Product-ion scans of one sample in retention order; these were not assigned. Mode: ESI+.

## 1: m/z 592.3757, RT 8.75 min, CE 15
592.3752:1000,
592.6981:70

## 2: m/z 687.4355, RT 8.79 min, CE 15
685.7635:5,
687.4351:1000

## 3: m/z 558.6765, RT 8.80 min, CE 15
59.0487:11,
89.0604:15,
103.0768:16,
159.1382:12,
315.1797:12,
345.1808:13,
359.1992:21,
445.3697:12,
447.2502:13,
519.2978:12,
521.2961:14,
542.0762:15,
542.0886:15,
558.6762:1000

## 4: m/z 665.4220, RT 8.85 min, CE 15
664.4016:5,
664.9199:6,
665.4222:1000,
665.6581:7,
665.7486:8

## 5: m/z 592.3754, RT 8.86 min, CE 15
199.0964:5,
329.1950:5,
513.4650:5,
557.8895:5,
574.6091:8,
576.3215:6,
581.9515:6,
585.5482:5,
592.3749:1000

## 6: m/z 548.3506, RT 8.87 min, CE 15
184.0733:9,
529.6493:7,
548.3499:1000

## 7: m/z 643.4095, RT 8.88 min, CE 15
641.7365:6,
643.4093:1000

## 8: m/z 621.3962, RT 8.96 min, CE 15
89.0598:6,
621.3958:1000

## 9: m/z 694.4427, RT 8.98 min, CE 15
89.0604:6,
694.4432:1000

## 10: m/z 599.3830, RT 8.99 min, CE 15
597.7151:5,
599.3833:1000

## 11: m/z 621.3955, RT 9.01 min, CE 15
199.0943:6,
447.2447:6,
466.2822:5,
608.1779:5,
612.7045:7,
614.5062:8,
621.3962:1000

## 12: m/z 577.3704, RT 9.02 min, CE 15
577.3704:1000,
577.5001:6

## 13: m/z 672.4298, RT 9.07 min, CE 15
655.4008:5,
672.4297:1000

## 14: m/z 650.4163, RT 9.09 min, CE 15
631.3952:5,
636.3713:7,
650.4164:1000

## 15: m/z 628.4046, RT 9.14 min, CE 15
614.3813:7,
614.6364:7,
628.4050:1000

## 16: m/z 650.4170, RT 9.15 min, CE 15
89.0593:7,
584.8091:6,
614.3906:7,
627.3811:6,
628.6809:6,
631.4021:6,
634.3799:6,
635.0594:5,
637.7811:5,
639.3763:7,
639.7894:6,
650.4183:1000

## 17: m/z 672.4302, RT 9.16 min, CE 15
133.0843:16,
563.2089:24,
616.7763:15,
625.3841:16,
642.2424:23,
650.7390:42,
651.0682:43,
651.0832:21,
651.4122:19,
651.8549:17,
655.6580:16,
657.8113:19,
663.5679:15,
672.4297:1000

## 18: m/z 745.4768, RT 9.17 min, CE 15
89.0603:17,
103.0760:13,
565.3303:10,
578.3551:10,
626.3745:14,
637.3694:10,
667.4202:13,
698.4281:21,
706.4421:10,
713.2024:10,
723.6171:10,
727.9408:12,
743.8073:9,
745.4759:1000

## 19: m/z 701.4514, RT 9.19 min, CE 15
89.0603:5,
133.0871:5,
184.0727:19,
607.3792:6,
680.0897:6,
680.7621:9,
690.5829:6,
691.8424:5,
692.6712:5,
696.3476:9,
701.4515:1000

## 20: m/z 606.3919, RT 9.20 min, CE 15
587.3677:9,
606.3922:1000

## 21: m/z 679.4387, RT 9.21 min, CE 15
87.0438:6,
89.0580:6,
89.0614:6,
133.0867:6,
247.2014:5,
247.2073:7,
291.2319:7,
431.2573:6,
597.3167:11,
636.3980:5,
644.5237:5,
661.4498:10,
669.0159:5,
679.4383:1000

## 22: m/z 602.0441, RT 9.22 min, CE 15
89.0585:36,
394.4432:16,
415.2620:19,
442.2450:17,
500.1463:27,
533.3294:25,
558.3584:24,
582.6920:44,
589.1108:23,
589.7527:16,
590.3563:20,
599.7518:19,
600.3742:20,
602.0447:1000

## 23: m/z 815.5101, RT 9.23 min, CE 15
89.0598:28,
605.6640:14,
630.8922:18,
764.8240:15,
772.7510:14,
783.5036:18,
792.1549:20,
797.4970:16,
798.7442:18,
800.9852:14,
803.2935:19,
807.9840:16,
808.4742:16,
815.5082:1000

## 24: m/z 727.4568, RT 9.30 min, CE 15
89.0600:21,
634.1236:10,
651.5958:8,
691.6893:9,
704.4513:12,
706.4229:9,
708.0934:9,
709.4428:14,
712.8317:12,
715.8377:11,
716.0309:19,
719.2147:11,
719.8885:11,
727.4555:1000

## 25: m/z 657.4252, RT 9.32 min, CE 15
89.0600:13,
101.0609:5,
608.1182:8,
615.6502:8,
631.9603:7,
636.0825:7,
639.1199:8,
643.6481:7,
644.7153:7,
645.0374:5,
646.6597:7,
647.3039:5,
647.5195:6,
657.4241:1000

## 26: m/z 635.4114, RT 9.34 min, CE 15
89.0597:9,
133.0860:8,
486.5415:7,
556.3510:7,
601.3745:11,
606.2798:9,
613.9399:11,
618.8818:10,
621.9840:10,
622.1910:9,
624.3826:8,
626.5952:9,
631.6311:8,
635.4125:1000

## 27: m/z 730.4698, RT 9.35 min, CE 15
89.0604:15,
360.8557:13,
680.4332:9,
700.2907:9,
707.1014:11,
709.1132:8,
718.6591:10,
719.0332:17,
719.6118:9,
720.5983:10,
725.3505:10,
728.6094:9,
728.7901:9,
730.4714:1000

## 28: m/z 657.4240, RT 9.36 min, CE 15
89.0601:19,
205.7803:10,
545.9269:12,
558.0115:13,
617.7112:13,
624.8104:10,
626.0621:10,
636.0801:12,
642.9994:11,
649.0601:11,
655.7390:14,
655.7544:16,
655.9064:10,
657.4250:1000

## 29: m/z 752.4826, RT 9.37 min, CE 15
651.2014:24,
705.5865:25,
715.4301:24,
729.4438:26,
729.7744:25,
735.6993:24,
738.4522:21,
738.6453:25,
738.7030:24,
740.4437:28,
741.6348:25,
746.0387:28,
750.8629:23,
752.4840:1000

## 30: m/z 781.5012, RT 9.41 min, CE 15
89.0597:17,
184.0732:100,
599.5001:18,
747.4593:24,
747.6711:18,
749.4858:20,
750.8663:17,
754.4595:30,
758.1575:20,
765.0903:16,
768.1346:17,
768.2743:32,
773.4767:25,
781.5049:1000

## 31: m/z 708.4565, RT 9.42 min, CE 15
89.0592:26,
534.3257:14,
678.5787:15,
681.2138:23,
683.5530:18,
684.2517:14,
691.1873:16,
695.2244:15,
695.4335:24,
696.3403:22,
696.4144:13,
698.6041:19,
706.8320:32,
708.4577:1000

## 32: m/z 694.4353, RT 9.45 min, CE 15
89.0582:48,
89.0616:48,
103.0744:38,
677.6763:41,
680.0101:40,
680.1738:48,
680.4327:44,
680.6115:41,
681.4372:42,
683.4236:39,
684.6304:37,
689.9261:49,
692.7602:40,
694.4308:1000

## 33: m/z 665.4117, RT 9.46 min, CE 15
89.0596:86,
133.0854:105,
213.1105:80,
461.2621:71,
500.3023:73,
521.9139:68,
539.6687:74,
621.3791:68,
625.1641:73,
653.5597:125,
656.2310:70,
656.5726:70,
660.7014:81,
665.4109:1000

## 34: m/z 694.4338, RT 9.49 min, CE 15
89.0585:61,
213.1087:55,
373.2166:46,
486.9458:42,
634.8146:78,
652.3790:41,
657.6532:45,
668.5516:41,
677.0482:49,
681.2238:43,
683.5855:40,
685.4182:49,
692.9177:44,
694.4336:1000

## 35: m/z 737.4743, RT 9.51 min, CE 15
89.0588:25,
133.0877:22,
359.2081:30,
504.9701:19,
630.0605:20,
716.4533:23,
724.1936:27,
727.4418:20,
729.2781:19,
730.5535:19,
731.1608:25,
732.1961:29,
735.8602:23,
737.4788:1000

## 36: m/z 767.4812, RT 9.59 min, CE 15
184.0735:158,
674.3889:136,
710.6125:115,
739.1156:147,
739.2594:110,
739.4464:128,
753.4793:164,
753.8015:115,
756.2848:114,
756.4628:203,
758.0417:109,
759.4598:166,
763.9698:105,
767.4884:1000

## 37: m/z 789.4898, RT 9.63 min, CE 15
184.0710:245,
184.0758:129,
716.3251:120,
748.9668:100,
756.5416:101,
758.0776:105,
775.2418:125,
776.8903:129,
777.0837:90,
778.4752:99,
778.6537:124,
778.7888:123,
780.8000:96,
789.4846:1000

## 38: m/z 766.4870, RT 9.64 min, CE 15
671.4229:804,
693.0698:679,
714.6149:780,
726.7465:672,
731.4459:763,
733.0458:749,
740.2025:749,
741.1812:616,
748.9667:636,
749.7126:590,
753.4704:784,
753.6625:1000,
758.0944:930,
764.7230:644

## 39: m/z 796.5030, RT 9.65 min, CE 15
89.0596:110,
524.3202:100,
727.4540:139,
751.2870:113,
754.4603:140,
763.4674:102,
769.2638:99,
771.2817:192,
785.8839:98,
786.0920:136,
787.3305:109,
794.8812:129,
796.4911:386,
796.5096:1000

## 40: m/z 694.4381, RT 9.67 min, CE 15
133.0848:59,
311.2963:58,
627.7807:52,
654.3906:66,
681.4051:69,
682.9240:57,
683.4103:57,
685.0815:67,
685.2514:53,
685.4205:57,
685.6041:66,
687.4064:82,
692.7717:55,
694.4412:1000

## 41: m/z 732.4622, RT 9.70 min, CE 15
89.0598:1000,
184.0744:820,
493.1302:424,
700.8387:473,
703.8568:460,
704.9193:568,
707.4329:451,
710.0305:432,
712.4374:599,
716.4435:416,
721.2522:849,
721.6358:694,
725.0106:802,
730.8355:543

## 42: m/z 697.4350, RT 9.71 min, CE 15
89.0594:177,
508.0623:98,
534.6683:93,
586.9534:115,
593.8519:96,
602.3732:90,
665.8194:93,
666.4030:105,
675.4204:94,
683.4261:149,
685.6022:90,
686.4275:175,
691.4100:95,
697.4302:1000

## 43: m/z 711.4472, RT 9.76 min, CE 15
89.0591:318,
213.1069:204,
450.2777:197,
461.2645:180,
523.3196:196,
599.3745:215,
648.1418:179,
659.3073:177,
686.0234:287,
693.4252:166,
700.0947:175,
700.4263:345,
703.1009:186,
711.4420:1000

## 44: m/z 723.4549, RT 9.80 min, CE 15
417.2439:226,
552.3364:197,
665.4094:226,
681.4236:179,
685.1119:188,
694.9175:219,
699.1050:203,
709.4427:321,
711.4575:192,
712.6364:175,
714.5952:209,
714.6208:184,
718.8944:205,
723.4502:1000

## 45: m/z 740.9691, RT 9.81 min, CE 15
89.0600:853,
184.0719:506,
403.2359:486,
695.0263:713,
708.9335:475,
712.4357:546,
715.2543:457,
720.8054:497,
724.4494:520,
727.6500:735,
731.8573:472,
739.2681:644,
739.4543:1000,
740.9702:605

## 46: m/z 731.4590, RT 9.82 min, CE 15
89.0602:138,
133.0861:176,
672.2679:116,
699.0545:154,
704.4029:135,
706.4462:118,
713.4407:127,
718.6438:216,
718.8374:159,
719.4436:109,
719.7762:163,
722.0131:138,
727.9470:135,
731.4628:1000

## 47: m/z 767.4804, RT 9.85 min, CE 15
634.2476:78,
727.9547:80,
733.0543:91,
735.6606:89,
736.6562:107,
740.8681:79,
749.6212:101,
750.2512:94,
753.0773:114,
756.4780:138,
756.6924:96,
757.0563:111,
765.9692:149,
767.4792:1000

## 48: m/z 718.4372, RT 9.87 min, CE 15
87.0452:64,
89.0600:134,
146.1221:64,
233.8156:66,
523.2879:69,
526.8295:103,
629.4016:64,
656.1904:66,
689.2352:73,
697.4404:75,
707.2723:74,
710.1001:69,
714.7728:73,
718.4413:1000

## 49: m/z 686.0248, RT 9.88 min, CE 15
133.0861:167,
431.9432:146,
460.7846:155,
475.2874:135,
493.8140:263,
497.2973:146,
535.3132:139,
622.9380:167,
660.3973:140,
673.3984:188,
675.9044:139,
678.4407:144,
680.4449:181,
686.0277:1000

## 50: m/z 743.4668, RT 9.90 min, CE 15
89.0597:139,
184.0742:100,
699.0256:114,
712.4474:102,
721.5433:176,
722.2747:110,
727.2468:105,
730.2548:138,
731.7814:112,
733.4468:169,
739.6418:99,
741.4508:111,
741.6580:114,
743.4562:1000

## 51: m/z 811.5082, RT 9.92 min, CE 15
177.1141:79,
184.0679:83,
184.0731:334,
452.7803:78,
593.3596:83,
775.1096:93,
782.4788:105,
792.6650:89,
799.6692:94,
800.0996:74,
800.3316:130,
805.2959:101,
811.4973:913,
811.5164:1000

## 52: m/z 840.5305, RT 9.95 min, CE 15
728.1264:83,
760.5847:86,
767.6731:108,
812.5012:85,
812.7074:83,
816.9976:92,
823.5251:95,
826.4989:123,
827.1049:114,
827.3294:103,
838.7181:165,
839.0031:109,
839.0278:113,
840.5350:1000

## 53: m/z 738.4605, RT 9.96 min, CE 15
89.0606:81,
133.0858:75,
587.1971:68,
689.7007:86,
691.5649:88,
694.5775:85,
697.5990:76,
721.4436:66,
724.6371:109,
727.0560:171,
729.1184:97,
736.7905:73,
738.4568:1000,
738.4699:392

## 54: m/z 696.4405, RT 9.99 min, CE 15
89.0592:614,
373.2200:691,
493.6882:521,
570.8414:533,
633.1965:730,
655.3916:722,
671.6151:792,
672.7527:514,
682.9171:614,
683.4158:1000,
686.4191:741,
687.4307:568,
688.5720:699,
691.8232:572

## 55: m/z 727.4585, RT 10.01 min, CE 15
89.0584:113,
442.3313:90,
563.4431:86,
621.3726:109,
644.6598:108,
700.6464:109,
705.9500:90,
706.7294:84,
706.8447:90,
709.5159:85,
714.4455:103,
715.6174:84,
725.9362:86,
727.4562:1000

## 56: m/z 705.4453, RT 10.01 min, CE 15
89.0590:505,
133.0850:642,
559.3383:535,
585.1049:480,
590.3538:473,
680.2343:469,
680.4166:918,
680.6587:628,
686.9088:498,
687.7229:462,
689.2371:483,
692.5971:700,
695.4182:1000,
697.2642:545

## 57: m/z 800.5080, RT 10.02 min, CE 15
581.6123:484,
603.9811:467,
751.1357:711,
767.4834:583,
771.1512:509,
776.3035:765,
776.4794:723,
778.3282:452,
782.4897:513,
785.4940:447,
787.9919:495,
792.3238:579,
798.5766:506,
800.5148:1000

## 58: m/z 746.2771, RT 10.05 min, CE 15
89.0603:765,
573.3342:645,
583.1590:665,
700.2510:661,
703.7151:761,
722.1046:678,
724.2974:665,
728.7527:641,
733.6357:1000,
735.7490:624,
739.4371:715,
744.6059:984,
744.6464:890,
744.6683:952

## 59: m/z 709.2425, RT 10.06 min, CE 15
509.6873:112,
682.5683:89,
684.4142:114,
690.9174:98,
692.7281:91,
696.5257:87,
697.5967:220,
697.7618:176,
699.9310:105,
700.2794:93,
700.4362:104,
701.7207:92,
709.2363:1000,
709.2527:653

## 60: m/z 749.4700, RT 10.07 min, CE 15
89.0588:71,
700.6516:67,
712.8355:82,
722.1155:71,
735.4592:67,
735.6636:111,
735.8535:108,
738.2600:122,
738.6569:146,
739.0438:86,
739.3131:93,
741.2960:65,
747.6647:94,
749.4711:1000

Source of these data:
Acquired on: Waters SYNAPT G2-S
